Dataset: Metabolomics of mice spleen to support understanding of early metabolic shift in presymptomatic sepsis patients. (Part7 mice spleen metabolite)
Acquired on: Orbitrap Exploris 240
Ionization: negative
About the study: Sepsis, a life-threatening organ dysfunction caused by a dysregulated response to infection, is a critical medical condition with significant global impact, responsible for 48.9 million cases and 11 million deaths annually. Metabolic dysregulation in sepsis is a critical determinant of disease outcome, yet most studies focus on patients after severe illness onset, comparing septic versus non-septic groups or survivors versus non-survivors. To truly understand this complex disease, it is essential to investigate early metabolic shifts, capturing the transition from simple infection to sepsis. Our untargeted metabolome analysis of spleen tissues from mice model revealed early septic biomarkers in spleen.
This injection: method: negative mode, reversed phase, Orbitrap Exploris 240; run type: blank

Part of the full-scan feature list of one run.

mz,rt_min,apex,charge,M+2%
125.036,6.67,3.0e4,-,-
124.886,6.67,2.4e4,-,-
283.856,6.68,9.7e4,-,-
158.939,6.68,3.0e4,-,-
500.784,6.68,2.6e4,-,-
222.902,6.68,2.3e4,-,-
240.872,6.69,8.4e4,-,-
191.860,6.69,5.6e4,-,-
121.905,6.69,5.4e4,-,-
184.856,6.69,5.0e4,-,-
220.814,6.69,3.0e4,-,-
223.902,6.70,9.3e4,-,-
242.888,6.70,8.1e4,-,-
216.870,6.70,3.9e4,-,-
195.904,6.70,3.8e4,-,-
525.808,6.70,3.7e4,-,-
124.891,6.70,3.3e4,-,-
488.778,6.70,2.5e4,-,-
143.932,6.70,2.3e4,-,-
228.897,6.70,2.2e4,-,-
168.876,6.71,2.7e4,-,-
195.913,6.71,2.7e4,-,-
331.906,6.73,2.2e4,-,-
102.934,6.74,4.3e4,-,-
273.881,6.74,2.5e4,-,-
466.748,6.74,2.5e4,-,-
341.935,6.74,2.4e4,-,-
321.841,6.75,2.3e4,-,-
235.858,6.76,9.4e4,-,-
121.029,6.76,6.6e4,-,-
690.694,6.76,2.2e4,-,-
207.012,6.77,4.5e4,-,-
358.841,6.77,2.9e4,-,-
245.887,6.78,7.4e4,-,-
271.874,6.78,3.6e4,-,-
180.905,6.78,3.6e4,-,-
180.879,6.78,3.5e4,-,-
299.825,6.78,2.9e4,-,-
294.870,6.78,2.5e4,-,-
237.873,6.78,2.5e4,-,-
